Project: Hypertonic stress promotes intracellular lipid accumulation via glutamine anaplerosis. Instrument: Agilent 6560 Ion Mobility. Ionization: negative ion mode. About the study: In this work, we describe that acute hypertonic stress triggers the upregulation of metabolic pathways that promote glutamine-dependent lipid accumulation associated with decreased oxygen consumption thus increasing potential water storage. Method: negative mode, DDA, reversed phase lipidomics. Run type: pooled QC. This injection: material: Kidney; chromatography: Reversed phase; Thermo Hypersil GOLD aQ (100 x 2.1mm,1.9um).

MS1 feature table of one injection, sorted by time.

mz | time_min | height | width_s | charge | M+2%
1458.089 | 13.13 | 6.5e3 | 14 | 1 | -
1561.070 | 13.13 | 4.0e3 | 4 | 1 | -
1681.158 | 13.14 | 7.2e3 | 9 | 1 | 58
1649.089 | 13.14 | 4.0e3 | 7 | 1 | 60
1671.140 | 13.15 | 1.0e4 | 6 | 1 | 61
956.556 | 13.15 | 9.5e3 | 7 | 1 | -
1639.118 | 13.15 | 7.4e3 | 8 | - | -
1698.159 | 13.15 | 7.1e3 | 9 | - | -
713.518 | 13.15 | 3.5e3 | 9 | - | -
621.583 | 13.16 | 8.8e3 | 12 | - | -
1587.091 | 13.16 | 6.3e3 | 7 | 1 | 82
113.061 | 13.16 | 3.4e3 | 17 | - | -
1637.099 | 13.18 | 7.5e3 | 6 | 1 | -
1697.155 | 13.18 | 7.1e3 | 10 | - | -
1418.087 | 13.18 | 5.8e3 | 15 | 1 | -
835.592 | 13.19 | 8.3e3 | 6 | - | -
679.623 | 13.20 | 4.6e3 | 13 | 1 | -
622.586 | 13.20 | 4.3e3 | 14 | - | -
843.595 | 13.21 | 1.0e4 | 8 | 1 | -
473.282 | 13.21 | 3.7e3 | 18 | - | -
605.587 | 13.21 | 3.7e3 | 8 | - | -
754.541 | 13.22 | 9.1e3 | 17 | 1 | -
859.584 | 13.22 | 4.1e3 | 8 | - | -
906.621 | 13.23 | 8.7e3 | 6 | 1 | -
1436.861 | 13.23 | 8.5e3 | 6 | 1 | 39
824.572 | 13.23 | 7.1e3 | 11 | - | -
858.592 | 13.23 | 5.5e3 | 7 | - | -
922.579 | 13.23 | 5.4e3 | 5 | 1 | -
1483.108 | 13.23 | 5.2e3 | 21 | - | -
852.604 | 13.24 | 4.4e3 | 6 | - | -
1664.179 | 13.24 | 3.7e3 | 7 | 1 | 77
834.528 | 13.25 | 6.6e3 | 8 | - | -
1576.148 | 13.26 | 8.8e3 | 6 | 1 | 57
1647.141 | 13.26 | 8.4e3 | 5 | 1 | -
1588.152 | 13.26 | 6.5e3 | 5 | 1 | -
1602.156 | 13.26 | 4.2e3 | 5 | 1 | -
1641.183 | 13.27 | 8.4e3 | 6 | 1 | 34
799.551 | 13.27 | 4.7e3 | 6 | - | -
640.624 | 13.28 | 3.8e3 | 10 | 1 | -
185.366 | 13.32 | 4.9e3 | 7 | - | -
